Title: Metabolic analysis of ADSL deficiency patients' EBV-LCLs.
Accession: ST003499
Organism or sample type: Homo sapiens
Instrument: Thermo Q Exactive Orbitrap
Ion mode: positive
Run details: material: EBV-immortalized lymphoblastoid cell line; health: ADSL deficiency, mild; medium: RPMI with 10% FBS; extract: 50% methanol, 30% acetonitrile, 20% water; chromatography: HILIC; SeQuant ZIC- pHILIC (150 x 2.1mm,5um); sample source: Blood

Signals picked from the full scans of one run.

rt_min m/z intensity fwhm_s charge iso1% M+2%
11.46 198.185 8.7e4 107 - - -
11.46 496.420 8.6e4 15 - - -
11.46 95.024 8.1e4 21 - - -
11.46 164.982 7.9e4 19 - - -
11.48 255.065 1.4e5 9 - - -
11.48 380.337 8.8e4 61 - - -
11.50 452.394 1.1e5 73 - - -
11.50 162.929 1.0e5 11 - - -
11.50 308.886 9.9e4 11 - - -
11.50 254.139 8.9e4 21 - - -
11.50 372.187 7.9e4 20 - - -
11.50 231.143 7.2e4 15 - - -
11.52 489.115 6.1e5 10 1 19 -
11.52 309.138 1.9e5 19 - - -
11.52 184.980 1.5e5 9 - - -
11.52 250.988 1.0e5 19 - - -
11.52 118.091 8.3e4 28 - - -
11.52 212.033 8.2e4 11 - - -
11.52 164.136 7.4e4 18 - - -
11.52 172.110 7.3e4 48 - - -
11.54 98.984 3.6e5 16 - - -
11.54 268.893 1.6e5 14 - - -
11.54 213.123 1.4e5 147 - - -
11.54 526.431 9.8e4 69 - - -
11.54 276.107 9.0e4 34 - - -
11.54 202.144 8.9e4 11 - - -
11.54 182.118 8.1e4 21 - - -
11.54 238.165 7.4e4 8 - - -
11.56 325.043 2.4e5 13 - - -
11.56 560.079 1.5e5 13 - - -
11.56 139.050 1.4e5 23 - - -
11.56 280.164 1.1e5 260 - - -
11.56 237.170 9.0e4 18 - - -
11.56 92.071 8.9e4 27 - - -
11.56 187.999 8.4e4 23 - - -
11.56 171.102 7.7e4 13 - - -
11.58 103.087 1.2e5 58 - - -
11.58 180.102 1.1e5 24 - - -
11.58 199.180 8.8e4 14 - - -
11.58 240.171 8.6e4 14 - - -
11.58 89.107 8.5e4 14 - - -
11.60 105.042 3.8e5 48 - - -
11.60 106.086 1.7e5 75 - - -
11.60 208.128 1.3e5 35 - - -
11.60 425.044 1.2e5 13 - - -
11.60 212.066 1.0e5 8 - - -
11.60 178.107 9.1e4 67 - - -
11.60 350.987 8.1e4 24 - - -
11.60 252.159 7.7e4 40 - - -
11.63 405.200 3.5e5 49 - - -
11.63 212.076 1.1e5 24 - - -
11.63 262.103 8.2e4 5 - - -
11.65 203.053 7.5e5 14 - - -
11.65 228.084 1.4e5 42 - - -
11.65 300.037 1.1e5 8 - - -
11.65 250.093 1.1e5 16 - - -
11.65 255.095 8.3e4 14 - - -
11.65 214.969 7.7e4 9 - - -
11.67 244.079 5.2e5 15 - - -
11.67 302.064 9.7e4 8 - - -
11.67 225.123 9.3e4 29 - - -
11.67 267.159 8.0e4 22 - - -
11.67 284.053 7.7e4 8 - - -
11.69 652.053 4.9e5 13 1 20 -
11.69 674.035 2.7e5 11 - - -
11.69 298.097 1.9e5 28 - - -
11.69 236.081 1.8e5 34 - - -
11.69 234.065 1.7e5 35 - - -
11.69 140.068 1.4e5 14 - - -
11.69 301.071 1.2e5 11 - - -
11.69 158.173 1.1e5 49 - - -
11.69 169.058 1.0e5 16 - - -
11.69 365.106 1.0e5 14 - - -
11.71 193.095 7.1e5 18 1 12 -
11.71 138.055 6.9e5 11 - - -
11.71 422.036 6.5e5 10 - - -
11.71 405.009 3.2e5 9 - - -
11.71 96.044 9.0e4 14 - - -
11.71 426.991 8.8e4 5 - - -
11.71 234.061 7.4e4 13 - - -
11.71 124.076 7.2e4 24 - - -
11.73 132.077 3.6e5 13 - - -
11.73 126.055 3.2e5 183 - - -
11.73 151.033 1.3e5 64 - - -
11.73 269.111 1.1e5 46 - - -
11.73 610.184 9.8e4 66 - - -
11.75 144.066 2.6e5 15 - - -
11.75 168.066 1.7e5 16 - - -
11.75 234.025 1.1e5 5 - - -
11.75 406.203 1.0e5 29 - - -
11.75 209.069 9.5e4 15 - - -
11.75 240.159 7.4e4 18 - - -
11.75 365.207 7.3e4 38 - - -
11.77 183.110 3.7e5 11 - - -
11.77 160.181 1.6e5 41 - - -
11.77 335.158 1.0e5 44 - - -
11.79 146.165 1.9e5 44 - - -
11.79 112.051 1.7e5 11 - - -
11.79 114.066 1.7e5 34 - - -
11.79 155.082 1.0e5 171 - - -
11.79 286.201 9.3e4 40 - - -
11.79 98.060 8.1e4 37 - - -
11.79 184.133 7.3e4 51 - - -
11.82 324.059 2.8e5 10 - - -
11.82 161.129 2.6e5 14 - - -
11.82 105.954 9.8e4 52 - - -
11.82 118.061 9.7e4 45 - - -
11.82 118.091 7.6e4 14 - - -
11.82 147.113 7.2e4 13 - - -
11.84 122.081 6.6e5 25 - - -
11.84 615.155 1.9e5 9 - - -
11.84 274.092 1.3e5 9 - - -
11.84 162.985 1.2e5 44 - - -
11.84 149.100 1.2e5 47 - - -
11.84 268.154 1.1e5 45 - - -
11.84 292.103 1.0e5 8 - - -
11.84 264.159 8.1e4 16 - - -
11.84 339.621 8.1e4 13 - - -
11.84 164.981 8.1e4 14 - - -
11.84 372.187 7.4e4 39 - - -
11.84 191.164 7.2e4 15 - - -
11.86 129.102 7.2e5 73 - - -
11.86 141.114 6.3e5 43 - - -
11.86 202.922 3.6e5 15 - - -
11.86 144.928 1.6e5 15 - - -
11.86 136.950 1.2e5 13 - - -
11.86 360.047 1.1e5 25 - - -
11.86 220.182 8.9e4 44 - - -
11.88 168.946 3.9e5 17 - - -
11.88 268.893 2.0e5 14 - - -
11.88 309.204 1.9e5 23 - - -
11.88 203.956 1.6e5 17 - - -
11.88 256.175 1.2e5 164 - - -
11.88 72.081 9.7e4 41 - - -
11.88 318.900 9.4e4 11 - - -
11.88 256.059 9.2e4 11 - - -
11.90 111.067 2.3e5 56 - - -
11.90 137.984 1.9e5 44 - - -
11.90 274.910 1.5e5 19 - - -
11.90 162.929 1.2e5 16 - - -
11.90 296.918 1.0e5 14 - - -
11.90 109.076 9.3e4 100 - - -
11.90 371.036 7.8e4 6 - - -
11.92 349.054 4.4e5 9 - - -
11.92 137.046 1.9e5 9 - - -
11.92 226.069 1.6e5 42 - - -
11.92 208.108 1.4e5 66 - - -
11.92 358.050 9.4e4 53 - - -
11.92 354.285 9.4e4 95 - - -
11.94 308.886 1.0e5 11 - - -
11.94 206.140 8.8e4 49 - - -
11.94 348.990 8.1e4 39 - - -
11.94 179.128 8.1e4 61 - - -
11.96 218.125 3.7e5 10 - - -
11.96 234.918 3.5e5 17 - - -
11.96 295.150 1.4e5 11 - - -
11.96 87.092 1.3e5 42 - - -
11.96 239.089 1.0e5 24 - - -
11.96 92.071 9.4e4 9 - - -
11.98 335.074 5.4e5 9 1 11 -
11.98 304.212 7.9e4 18 - - -
11.98 208.119 7.5e4 35 - - -
11.98 102.068 7.4e4 24 - - -
11.98 537.166 7.3e4 38 - - -
12.00 142.027 2.9e5 14 - - -
12.00 100.112 2.8e5 268 - - -
12.00 232.140 2.2e5 8 - - -
12.00 186.912 1.5e5 9 - - -
12.00 226.905 1.4e5 10 - - -
12.00 204.922 8.8e4 10 - - -
12.00 520.333 8.8e4 30 - - -
12.03 164.930 5.4e5 8 - - -
12.03 261.121 4.6e5 48 - - -
12.03 141.051 9.5e4 29 - - -
12.03 212.077 9.4e4 13 - - -
12.05 148.087 1.5e5 115 - - -
12.05 217.950 1.3e5 11 - - -
12.05 430.071 9.9e4 27 - - -
12.05 215.023 8.7e4 101 - - -
12.05 432.069 8.1e4 24 - - -
12.05 183.113 7.9e4 55 - - -
12.07 212.087 3.4e5 37 - - -
12.07 559.158 1.5e5 8 - - -
12.07 270.181 1.1e5 37 - - -
12.07 154.044 8.1e4 109 - - -
12.07 242.139 7.6e4 29 - - -
12.09 212.063 1.7e5 13 - - -
12.09 212.123 1.4e5 10 - - -
12.09 160.072 1.1e5 8 - - -
12.09 240.171 9.1e4 30 - - -
12.09 310.087 8.8e4 24 - - -
12.11 639.124 6.0e5 10 1 18 -
12.11 324.059 1.9e5 19 - - -
12.11 506.014 1.3e5 15 - - -
12.11 271.166 1.2e5 63 - - -
12.11 133.061 1.0e5 32 - - -
12.13 193.134 1.5e5 125 - - -
12.13 206.102 1.5e5 83 - - -
12.13 196.097 9.6e4 188 - - -
12.13 306.181 7.8e4 45 - - -
12.13 89.060 7.2e4 25 - - -
12.15 450.019 4.5e5 15 - - -
12.15 212.079 1.2e5 9 - - -
12.15 556.838 9.6e4 44 - - -
12.15 226.107 8.6e4 34 - - -
12.17 218.984 4.3e5 64 - - -
12.17 373.912 1.4e5 36 - - -
12.17 210.113 9.1e4 92 - - -
12.17 262.144 8.2e4 28 - - -
12.17 209.154 7.3e4 34 - - -
12.19 137.059 9.3e4 10 - - -
12.19 168.102 7.5e4 51 - - -
12.22 184.048 1.5e5 10 - - -
12.22 243.027 1.1e5 9 - - -
12.22 267.159 9.4e4 157 - - -
12.22 156.066 7.4e4 53 - - -
12.22 236.995 7.2e4 16 - - -
12.24 176.962 2.0e5 38 - - -
12.24 416.860 1.4e5 20 - - -
12.24 275.935 7.4e4 15 - - -
12.26 316.961 1.5e5 34 - - -
12.26 353.921 1.1e5 15 - - -
12.26 290.161 8.6e4 56 - - -
12.26 414.884 7.5e4 16 - - -
12.28 98.984 3.9e5 19 - - -
12.28 137.065 2.2e5 10 - - -
12.28 203.007 1.4e5 60 - - -
12.28 279.686 1.1e5 11 - - -
12.30 447.068 2.4e5 9 - - -
12.30 191.066 1.4e5 9 - - -
12.30 534.856 9.2e4 21 - - -
12.32 212.086 2.1e5 5 - - -
12.32 95.024 8.3e4 40 - - -
12.32 241.144 8.1e4 40 - - -
12.32 201.160 7.5e4 6 - - -
12.34 183.975 2.7e5 151 - - -
12.34 260.011 2.3e5 54 - - -
12.34 100.039 1.1e5 265 - - -
12.34 295.166 9.6e4 73 - - -
12.34 190.957 8.5e4 21 - - -
12.34 219.134 8.2e4 21 - - -
12.34 264.159 7.9e4 118 - - -
12.34 141.051 7.6e4 15 - - -
12.34 182.118 7.5e4 44 - - -
12.36 210.170 1.1e5 214 - - -
12.38 240.925 4.2e5 53 - - -
12.38 436.879 1.4e5 24 - - -
12.38 550.820 8.1e4 16 - - -
12.38 283.175 7.6e4 40 - - -
12.40 142.948 9.2e5 153 - - -
12.40 104.095 3.7e5 6 - - -
12.40 104.112 2.8e5 14 - - -
12.40 358.876 2.4e5 36 - - -
12.40 460.824 2.4e5 21 - - -
12.40 336.894 1.8e5 28 - - -
12.40 433.887 1.1e5 18 - - -
12.40 496.421 9.3e4 92 - - -
12.40 220.182 8.6e4 21 - - -
12.40 261.037 8.2e4 8 - - -
12.40 212.124 7.6e4 19 - - -
12.40 169.086 7.3e4 20 - - -
12.43 438.842 3.0e5 29 - - -
12.43 276.196 3.0e5 396 - - -
12.43 250.988 1.8e5 49 - - -
12.43 430.862 1.4e5 38 - - -
12.43 231.134 9.4e4 186 - - -
12.43 221.139 7.7e4 95 - - -
12.45 240.142 3.0e5 401 - - -
12.45 173.092 2.0e5 401 - - -
12.45 212.064 1.1e5 52 - - -
12.45 293.098 1.1e5 35 - - -
12.45 215.103 1.1e5 120 - - -
12.45 288.253 9.4e4 65 - - -
12.45 222.097 8.4e4 23 - - -
12.45 155.107 8.2e4 93 - - -
12.45 242.158 8.1e4 48 - - -
12.45 116.107 7.9e4 23 - - -
12.47 98.984 3.5e5 11 - - -
12.47 188.092 2.7e5 389 - - -
12.47 170.081 2.0e5 386 - - -
12.47 147.984 1.6e5 35 - - -
12.47 141.066 1.4e5 377 - - -
12.47 112.076 1.3e5 43 - - -
12.47 172.133 9.5e4 37 - - -
12.47 188.958 9.1e4 33 - - -
12.47 205.086 9.1e4 14 - - -
12.47 118.082 8.9e4 79 - - -
12.47 223.133 8.6e4 79 - - -
12.47 211.133 8.3e4 48 - - -
12.47 150.128 8.0e4 18 - - -
12.47 482.806 7.5e4 24 - - -
12.49 104.110 6.8e5 16 - - -
12.49 151.097 3.5e5 416 - - -
12.49 338.902 2.2e5 43 - - -
12.49 142.086 2.1e5 398 - - -
12.49 158.081 2.1e5 386 - - -
12.49 257.149 1.8e5 275 - - -
12.49 104.137 1.8e5 14 - - -
12.49 154.086 1.1e5 170 - - -
12.49 220.118 1.1e5 59 - - -
12.49 247.129 1.1e5 185 - - -
12.49 153.091 1.1e5 42 - - -
12.49 132.115 7.3e4 10 - - -
12.51 422.036 5.1e5 10 - - -
12.51 706.369 4.4e5 5 - - -
12.51 706.083 4.1e5 21 - - -
12.51 589.044 2.5e5 10 - - -
12.51 104.079 1.8e5 9 - - -
12.51 114.055 1.5e5 322 - - -
12.51 478.835 1.4e5 48 - - -
12.51 104.120 1.0e5 10 - - -
12.51 212.062 9.1e4 8 - - -
12.51 189.087 8.9e4 7 - - -
12.53 405.009 5.6e5 10 - - -
12.53 617.949 5.1e5 13 - - -
12.53 618.073 3.9e5 29 - - -
12.53 705.939 2.2e5 20 - - -
12.53 218.102 1.3e5 100 - - -
12.53 232.118 1.1e5 126 - - -
12.53 277.199 1.0e5 23 - - -
12.55 228.123 1.5e5 121 - - -
12.55 186.113 1.4e5 411 - - -
12.55 200.092 8.9e4 34 - - -
12.55 261.145 8.7e4 52 - - -
12.57 618.324 2.5e5 26 - - -
12.57 134.045 1.6e5 10 - - -
12.57 220.182 1.1e5 19 - - -
12.57 182.081 1.0e5 198 - - -
12.59 291.130 8.3e5 9 1 9 -
12.59 141.114 6.3e5 319 - - -
12.59 177.051 1.9e5 9 - - -
12.59 452.844 8.7e4 30 - - -
12.59 241.144 7.9e4 19 - - -
12.59 235.169 7.7e4 25 - - -
12.59 618.574 7.6e4 14 - - -
12.59 242.139 7.4e4 35 - - -
12.61 117.066 1.2e5 262 - - -
12.61 199.033 8.8e4 6 - - -
12.61 168.102 7.5e4 48 - - -
12.64 212.108 2.0e5 13 - - -
12.64 380.858 1.7e5 57 - - -
12.64 823.426 1.3e5 13 - - -
12.66 618.199 3.5e5 19 - - -
12.66 112.120 8.0e4 69 - - -
12.68 617.823 3.8e5 25 - - -
12.68 364.065 2.3e5 14 - - -
12.68 706.513 1.9e5 11 - - -
12.68 823.595 1.2e5 29 - - -
12.70 706.226 3.8e5 20 - - -
12.70 174.076 1.3e5 63 - - -
12.70 185.092 1.3e5 257 - - -
12.70 290.161 7.5e4 31 - - -
12.70 138.091 7.3e4 82 - - -
12.72 360.884 2.5e5 43 - - -
12.72 223.097 7.5e4 21 - - -
12.72 240.159 7.4e4 31 - - -
12.74 620.198 1.1e5 13 - - -
12.74 225.148 8.6e4 31 - - -
12.76 260.197 3.7e5 14 - - -
12.76 458.861 1.9e5 52 - - -
12.76 374.107 1.0e5 6 - - -
12.78 129.102 7.3e5 126 - - -
12.78 375.115 6.0e5 10 1 15 -
12.78 484.277 1.4e5 11 - - -
12.78 261.037 1.2e5 6 - - -
12.78 500.817 9.1e4 44 - - -
12.78 185.117 8.0e4 35 - - -
12.78 174.087 7.8e4 19 - - -
12.80 262.907 6.5e5 119 - - -
12.80 618.449 1.4e5 25 - - -
12.80 278.064 1.1e5 9 - - -
12.80 140.082 9.7e4 25 - - -
12.80 283.019 9.3e4 8 - - -
12.82 202.107 1.9e5 398 - - -
12.82 480.843 1.3e5 50 - - -
12.82 139.098 1.1e5 23 - - -
12.82 706.654 9.7e4 20 - - -
12.82 109.101 7.3e4 45 - - -
12.82 300.892 7.2e4 37 - - -
12.84 422.036 5.0e5 15 - - -
12.84 277.103 3.5e5 9 - - -
12.84 426.991 1.3e5 16 - - -
12.84 235.154 9.4e4 305 - - -
12.87 98.984 3.8e5 26 - - -
12.87 122.071 3.3e5 21 - - -
12.87 144.048 2.4e5 15 - - -
12.87 212.064 1.4e5 9 - - -
12.87 170.118 1.3e5 111 - - -
12.87 126.074 1.3e5 78 - - -
12.87 283.175 7.6e4 73 - - -
12.87 118.091 7.4e4 14 - - -
12.89 258.663 1.1e5 15 - - -
12.89 125.084 7.7e4 33 - - -
12.91 139.050 1.7e5 100 - - -
12.91 823.761 1.3e5 10 - - -
12.91 744.083 1.3e5 11 - - -
12.91 236.149 1.0e5 170 - - -
12.91 177.087 8.7e4 160 - - -
12.91 423.039 8.0e4 11 - - -
12.93 162.076 1.2e5 110 - - -
